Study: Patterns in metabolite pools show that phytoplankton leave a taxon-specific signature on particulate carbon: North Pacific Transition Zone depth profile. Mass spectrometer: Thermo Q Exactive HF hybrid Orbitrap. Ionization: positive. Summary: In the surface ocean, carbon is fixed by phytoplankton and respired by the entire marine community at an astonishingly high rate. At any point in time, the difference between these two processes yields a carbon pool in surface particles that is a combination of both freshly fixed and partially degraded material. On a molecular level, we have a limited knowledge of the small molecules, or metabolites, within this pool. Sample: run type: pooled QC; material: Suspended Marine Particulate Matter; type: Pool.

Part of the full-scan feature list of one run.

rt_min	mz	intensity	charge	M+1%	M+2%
6.27	210.160	1.6e5	-	-	-
6.27	399.912	1.3e5	-	-	-
6.27	220.119	4.5e4	-	-	-
6.27	274.274	3.3e4	-	-	-
6.27	240.171	3.0e4	-	-	-
6.27	233.140	2.9e4	-	-	-
6.28	100.059	4.5e4	-	-	-
6.28	331.202	3.7e4	-	-	-
6.28	211.300	3.6e4	-	-	-
6.28	353.353	3.2e4	-	-	-
6.30	150.103	1.1e5	-	-	-
6.30	405.200	6.6e4	-	-	-
6.30	179.118	5.1e4	-	-	-
6.30	209.103	3.5e4	-	-	-
6.30	203.129	3.4e4	-	-	-
6.30	97.065	3.3e4	-	-	-
6.31	206.104	2.7e4	-	-	-
6.33	155.082	1.5e5	-	-	-
6.33	256.300	5.5e4	-	-	-
6.33	284.295	3.8e4	-	-	-
6.33	315.043	3.4e4	-	-	-
6.33	189.002	3.3e4	-	-	-
6.33	161.071	2.9e4	-	-	-
6.34	188.092	7.1e4	-	-	-
6.34	122.097	4.4e4	-	-	-
6.34	280.170	3.2e4	-	-	-
6.34	354.051	2.7e4	-	-	-
6.36	161.096	4.1e4	-	-	-
6.36	168.088	3.4e4	-	-	-
6.37	73.077	4.9e4	-	-	-
6.37	193.144	4.2e4	-	-	-
6.37	328.202	3.6e4	-	-	-
6.37	244.264	3.6e4	-	-	-
6.37	147.055	3.3e4	-	-	-
6.37	210.076	2.5e4	-	-	-
6.39	165.077	1.2e5	-	-	-
6.39	156.102	5.6e4	-	-	-
6.39	122.060	3.9e4	-	-	-
6.39	154.086	3.3e4	-	-	-
6.39	302.139	3.2e4	-	-	-
6.41	316.285	4.2e4	-	-	-
6.41	100.051	3.9e4	-	-	-
6.41	173.129	3.8e4	-	-	-
6.41	421.233	3.2e4	-	-	-
6.42	563.135	7.1e4	-	-	-
6.42	166.109	4.2e4	-	-	-
6.42	155.118	4.2e4	-	-	-
6.42	93.045	4.0e4	-	-	-
6.42	140.071	3.0e4	-	-	-
6.42	132.077	2.9e4	-	-	-
6.44	138.049	1.2e5	-	-	-
6.44	175.087	5.9e4	-	-	-
6.44	139.098	5.7e4	-	-	-
6.44	152.118	4.2e4	-	-	-
6.44	336.148	4.1e4	-	-	-
6.44	170.100	3.6e4	-	-	-
6.44	139.988	3.2e4	-	-	-
6.44	194.104	3.2e4	-	-	-
6.44	185.092	3.1e4	-	-	-
6.44	189.961	3.0e4	-	-	-
6.45	352.047	5.9e4	-	-	-
6.45	283.165	3.7e4	-	-	-
6.45	98.080	3.2e4	-	-	-
6.45	220.133	3.1e4	-	-	-
6.47	249.123	3.6e4	-	-	-
6.48	247.167	1.7e5	-	-	-
6.48	125.091	1.6e5	-	-	-
6.48	190.050	4.2e4	-	-	-
6.48	274.274	3.2e4	-	-	-
6.50	164.093	4.5e4	-	-	-
6.50	189.002	2.9e4	-	-	-
6.50	284.295	2.7e4	-	-	-
6.51	233.121	1.6e5	-	-	-
6.51	211.144	5.6e4	-	-	-
6.51	261.160	5.0e4	-	-	-
6.51	115.095	3.4e4	-	-	-
6.51	138.091	3.4e4	-	-	-
6.51	149.107	3.3e4	-	-	-
6.51	167.101	3.2e4	-	-	-
6.51	222.124	3.0e4	-	-	-
6.51	172.097	2.9e4	-	-	-
6.51	60.082	2.8e4	-	-	-
6.53	222.149	4.6e4	-	-	-
6.53	148.039	4.0e4	-	-	-
6.53	193.144	3.6e4	-	-	-
6.53	121.076	3.1e4	-	-	-
6.54	192.088	3.0e4	-	-	-
6.56	240.143	7.0e4	-	-	-
6.56	256.166	5.4e4	-	-	-
6.56	184.108	4.4e4	-	-	-
6.56	136.076	3.6e4	-	-	-
6.56	340.619	3.2e4	-	-	-
6.56	226.180	2.8e4	-	-	-
6.57	301.176	4.2e4	-	-	-
6.57	225.123	3.5e4	-	-	-
6.57	138.043	3.5e4	-	-	-
6.57	200.128	2.7e4	-	-	-
6.59	238.107	1.1e5	-	-	-
6.59	84.058	9.3e4	-	-	-
6.59	105.045	5.4e4	-	-	-
6.59	183.113	4.4e4	-	-	-
6.59	234.134	4.0e4	-	-	-
6.59	212.895	3.7e4	-	-	-
6.59	230.103	3.2e4	-	-	-
6.60	170.129	4.9e4	-	-	-
6.60	197.129	4.7e4	-	-	-
6.60	394.189	4.4e4	-	-	-
6.60	133.076	3.4e4	-	-	-
6.60	98.097	3.0e4	-	-	-
6.62	198.113	6.6e4	-	-	-
6.62	504.150	6.5e4	-	-	-
6.62	461.168	4.9e4	-	-	-
6.62	331.202	4.6e4	-	-	-
6.62	206.129	3.7e4	-	-	-
6.62	124.112	3.6e4	-	-	-
6.62	211.300	3.6e4	-	-	-
6.62	135.092	3.2e4	-	-	-
6.62	238.119	3.0e4	-	-	-
6.62	251.985	2.8e4	-	-	-
6.63	198.099	1.7e5	-	-	-
6.63	439.186	1.4e5	-	-	-
6.63	182.104	5.8e4	-	-	-
6.63	159.028	5.2e4	-	-	-
6.63	178.986	4.1e4	-	-	-
6.63	174.103	3.4e4	-	-	-
6.63	245.150	3.1e4	-	-	-
6.63	168.088	3.0e4	-	-	-
6.63	239.150	3.0e4	-	-	-
6.65	76.248	4.8e4	-	-	-
6.65	774.223	3.6e4	-	-	-
6.65	332.186	3.6e4	-	-	-
6.65	115.095	3.6e4	-	-	-
6.65	144.077	3.2e4	-	-	-
6.65	183.102	3.1e4	-	-	-
6.66	227.526	4.4e4	-	-	-
6.66	249.185	3.9e4	-	-	-
6.66	280.170	3.7e4	-	-	-
6.68	188.128	4.1e4	-	-	-
6.68	484.058	3.4e4	-	-	-
6.69	380.174	6.0e4	-	-	-
6.69	330.264	4.4e4	-	-	-
6.69	343.151	4.4e4	-	-	-
6.69	64.065	3.5e4	-	-	-
6.69	90.056	3.4e4	-	-	-
6.69	107.050	3.0e4	-	-	-
6.71	301.139	9.7e4	-	-	-
6.71	180.159	3.5e4	-	-	-
6.72	166.109	4.2e4	-	-	-
6.72	156.113	3.7e4	-	-	-
6.74	219.170	9.2e4	-	-	-
6.74	609.694	8.1e4	-	-	-
6.74	168.150	5.1e4	-	-	-
6.74	313.044	4.0e4	-	-	-
6.74	193.144	3.9e4	-	-	-
6.74	210.076	3.4e4	-	-	-
6.75	212.139	1.4e5	-	-	-
6.75	155.118	3.7e4	-	-	-
6.77	147.978	6.0e4	-	-	-
6.77	453.150	4.7e4	-	-	-
6.77	166.117	3.9e4	-	-	-
6.78	287.150	5.9e4	-	-	-
6.78	340.620	5.9e4	-	-	-
6.78	226.108	4.0e4	-	-	-
6.78	115.095	4.0e4	-	-	-
6.78	132.138	3.5e4	-	-	-
6.78	336.148	3.3e4	-	-	-
6.80	227.526	5.8e4	-	-	-
6.80	456.885	3.5e4	-	-	-
6.80	215.103	3.5e4	-	-	-
6.80	236.910	3.2e4	-	-	-
6.80	209.103	2.9e4	-	-	-
6.81	77.082	1.4e5	-	-	-
6.81	76.014	4.0e4	-	-	-
6.81	132.077	3.5e4	-	-	-
6.81	139.988	3.2e4	-	-	-
6.83	76.125	8.2e4	-	-	-
6.83	553.978	4.8e4	-	-	-
6.83	120.091	4.6e4	-	-	-
6.83	288.144	4.6e4	-	-	-
6.83	522.416	4.6e4	-	-	-
6.83	101.060	4.3e4	-	-	-
6.83	385.899	3.5e4	-	-	-
6.84	431.003	1.7e5	-	-	-
6.84	519.936	1.1e5	-	-	-
6.84	207.171	1.1e5	-	-	-
6.84	384.221	1.0e5	-	-	-
6.84	152.118	5.0e4	-	-	-
6.84	245.116	4.8e4	-	-	-
6.84	204.113	4.6e4	-	-	-
6.84	446.665	4.6e4	-	-	-
6.84	177.077	4.5e4	-	-	-
6.84	299.161	4.0e4	-	-	-
6.84	148.040	3.6e4	-	-	-
6.84	208.108	3.0e4	-	-	-
6.86	117.103	1.6e5	-	-	-
6.86	517.938	1.2e5	-	-	-
6.86	213.066	9.3e4	-	-	-
6.86	358.888	8.4e4	-	-	-
6.86	713.027	7.9e4	-	-	-
6.86	416.987	6.7e4	-	-	-
6.86	296.966	6.3e4	-	-	-
6.86	551.980	6.2e4	-	-	-
6.86	301.999	5.7e4	-	-	-
6.86	271.953	5.6e4	-	-	-
6.86	303.997	5.2e4	-	-	-
6.86	715.026	4.8e4	-	-	-
6.86	695.324	4.5e4	-	-	-
6.86	142.123	3.5e4	-	-	-
6.86	234.134	2.7e4	-	-	-
6.87	206.035	1.7e5	-	-	-
6.87	181.022	1.6e5	-	-	-
6.87	193.155	1.5e5	-	-	-
6.87	414.989	1.3e5	-	-	-
6.87	578.991	8.2e4	-	-	-
6.87	294.968	6.5e4	-	-	-
6.87	208.033	6.3e4	-	-	-
6.87	472.895	5.4e4	-	-	-
6.87	580.988	5.2e4	-	-	-
6.87	124.112	4.7e4	-	-	-
6.87	301.176	4.2e4	-	-	-
6.87	249.123	3.8e4	-	-	-
6.87	133.076	2.9e4	-	-	-
6.89	152.141	7.4e4	-	-	-
6.89	240.077	5.0e4	-	-	-
6.89	360.886	4.4e4	-	-	-
6.89	215.064	3.9e4	-	-	-
6.89	413.162	3.8e4	-	-	-
6.89	328.202	3.7e4	-	-	-
6.89	154.061	3.7e4	-	-	-
6.89	423.121	3.7e4	-	-	-
6.90	127.073	1.1e5	-	-	-
6.90	465.045	8.9e4	-	-	-
6.90	104.107	7.1e4	-	-	-
6.90	356.889	5.4e4	-	-	-
6.90	330.264	4.4e4	-	-	-
6.90	147.055	3.0e4	-	-	-
6.90	218.104	2.9e4	-	-	-
6.90	136.076	2.5e4	-	-	-
6.92	76.248	1.3e5	-	-	-
6.92	75.905	1.2e5	-	-	-
6.92	164.093	3.4e4	-	-	-
6.95	429.279	3.4e4	-	-	-
6.95	153.139	3.0e4	-	-	-
6.96	686.690	4.8e4	-	-	-
6.96	194.093	3.8e4	-	-	-
6.96	156.113	3.7e4	-	-	-
6.96	249.185	3.6e4	-	-	-
6.98	134.033	5.6e4	-	-	-
6.98	394.190	3.9e4	-	-	-
6.99	223.094	1.1e5	-	-	-
6.99	345.120	9.1e4	-	-	-
6.99	193.002	4.3e4	-	-	-
7.01	84.058	8.6e4	-	-	-
7.01	113.048	7.3e4	-	-	-
7.01	110.080	5.2e4	-	-	-
7.01	382.082	3.8e4	-	-	-
7.01	170.100	3.7e4	-	-	-
7.01	354.051	3.3e4	-	-	-
7.02	147.931	5.1e4	-	-	-
7.02	176.118	4.9e4	-	-	-
7.02	195.124	4.9e4	-	-	-
7.02	147.977	4.5e4	-	-	-
7.02	244.133	4.3e4	-	-	-
7.02	204.113	4.1e4	-	-	-
7.02	439.211	3.0e4	-	-	-
7.04	131.163	4.7e4	-	-	-
7.04	313.144	4.6e4	-	-	-
7.04	196.145	4.5e4	-	-	-
7.04	148.039	4.4e4	-	-	-
7.04	225.123	4.0e4	-	-	-
7.04	209.129	3.4e4	-	-	-
7.04	220.134	3.2e4	-	-	-
7.04	659.253	3.0e4	-	-	-
7.05	81.045	1.2e5	-	-	-
7.05	244.112	9.8e4	-	-	-
7.05	343.190	6.0e4	-	-	-
7.05	149.060	4.2e4	-	-	-
7.05	391.189	3.5e4	-	-	-
7.05	154.086	2.7e4	-	-	-
7.07	129.077	7.6e4	-	-	-
7.07	280.122	3.6e4	-	-	-
7.08	285.181	3.9e4	-	-	-
7.08	297.160	3.1e4	-	-	-
7.08	318.170	3.0e4	-	-	-
7.10	132.965	8.0e4	-	-	-
7.10	98.061	5.7e4	-	-	-
7.10	188.128	4.7e4	-	-	-
7.10	316.285	4.2e4	-	-	-
7.10	173.129	4.2e4	-	-	-
7.11	92.071	4.4e4	-	-	-
7.14	167.045	1.3e5	-	-	-
7.14	132.138	4.9e4	-	-	-
7.14	336.326	3.8e4	-	-	-
7.14	243.134	3.8e4	-	-	-
7.14	199.181	3.6e4	-	-	-
7.14	214.119	3.5e4	-	-	-
7.14	313.044	3.3e4	-	-	-
7.14	122.060	3.2e4	-	-	-
7.14	140.071	2.9e4	-	-	-
7.16	183.161	1.0e5	-	-	-
7.16	174.113	6.5e4	-	-	-
7.16	90.056	3.9e4	-	-	-
7.16	183.113	3.8e4	-	-	-
7.16	339.921	3.7e4	-	-	-
7.16	64.065	3.2e4	-	-	-
7.17	117.066	1.6e5	-	-	-
7.17	131.082	1.2e5	-	-	-
7.17	137.082	1.2e5	-	-	-
7.17	114.067	1.2e5	-	-	-
7.17	100.051	1.2e5	-	-	-
7.17	280.264	1.1e5	-	-	-
7.17	139.988	9.9e4	-	-	-
7.17	136.062	9.5e4	-	-	-
7.17	73.077	8.2e4	-	-	-
7.17	187.004	8.2e4	-	-	-
7.17	177.114	7.8e4	-	-	-
7.17	115.087	7.5e4	-	-	-
7.17	169.109	7.5e4	-	-	-
7.17	100.040	7.1e4	-	-	-
7.17	145.097	7.1e4	-	-	-
7.17	166.109	6.5e4	-	-	-
7.17	216.124	5.8e4	-	-	-
7.17	210.124	5.6e4	-	-	-
7.17	144.077	5.4e4	-	-	-
7.17	165.077	5.3e4	-	-	-
7.17	184.108	5.3e4	-	-	-
7.17	132.077	5.3e4	-	-	-
7.17	89.035	5.0e4	-	-	-
7.17	142.061	4.9e4	-	-	-
7.17	154.061	4.8e4	-	-	-
7.17	169.072	4.7e4	-	-	-
7.17	245.114	4.6e4	-	-	-
7.17	209.103	4.3e4	-	-	-
7.17	176.093	4.1e4	-	-	-
7.17	279.159	4.0e4	-	-	-
7.17	222.149	3.6e4	-	-	-
7.17	192.088	3.6e4	-	-	-
7.17	155.107	3.6e4	-	-	-
7.17	330.264	3.2e4	-	-	-
7.19	124.112	3.8e4	-	-	-
7.20	109.102	5.6e4	-	-	-
7.20	219.124	4.6e4	-	-	-
7.20	218.103	3.8e4	-	-	-
7.20	288.144	3.4e4	-	-	-
7.22	269.035	3.7e4	-	-	-
7.23	118.418	6.0e4	-	-	-
7.23	178.986	3.9e4	-	-	-
7.23	394.190	3.6e4	-	-	-
7.23	170.100	3.2e4	-	-	-
7.23	245.150	3.2e4	-	-	-
7.25	340.620	6.3e4	-	-	-
7.25	155.118	5.2e4	-	-	-
7.26	156.077	1.7e5	-	-	-
7.26	281.888	9.8e4	-	-	-
7.26	149.931	5.4e4	-	-	-
7.26	249.123	5.4e4	-	-	-
7.26	100.059	5.3e4	-	-	-
7.26	156.102	5.1e4	-	-	-
7.26	210.076	4.7e4	-	-	-
7.26	244.133	4.2e4	-	-	-
7.26	197.129	4.0e4	-	-	-
7.26	659.254	3.8e4	-	-	-
7.28	221.898	1.2e5	-	-	-
7.28	498.147	9.6e4	-	-	-
7.28	134.118	6.8e4	-	-	-
7.28	182.093	6.4e4	-	-	-
7.28	593.699	5.7e4	-	-	-
7.28	115.123	5.5e4	-	-	-
7.29	461.139	1.4e5	-	-	-
7.29	229.118	6.9e4	-	-	-
7.29	158.081	5.7e4	-	-	-
7.29	313.997	5.6e4	-	-	-
7.29	82.066	5.2e4	-	-	-
7.29	361.603	4.9e4	-	-	-
7.29	318.155	3.0e4	-	-	-
7.31	130.123	1.0e5	-	-	-
7.31	115.051	5.9e4	-	-	-
7.31	73.065	5.8e4	-	-	-
7.31	214.127	5.6e4	-	-	-
7.31	686.690	5.5e4	-	-	-
7.31	91.095	4.6e4	-	-	-
7.32	189.123	1.3e5	-	-	-
7.32	442.157	6.5e4	-	-	-
7.32	446.865	5.7e4	-	-	-
7.32	547.701	4.4e4	-	-	-
7.34	634.271	7.0e4	-	-	-
7.34	163.075	6.4e4	-	-	-
7.36	172.097	7.6e4	-	-	-
7.36	212.895	6.8e4	-	-	-
7.36	211.300	6.4e4	-	-	-
7.37	236.073	1.7e5	-	-	-
7.37	238.915	5.5e4	-	-	-
7.37	167.118	4.9e4	-	-	-
7.39	107.061	8.0e4	-	-	-
7.39	370.234	6.7e4	-	-	-
7.39	329.280	5.5e4	-	-	-
7.40	167.007	1.0e5	-	-	-
7.41	187.127	1.6e5	-	-	-
7.41	140.068	1.5e5	-	-	-
7.41	458.883	1.2e5	-	-	-
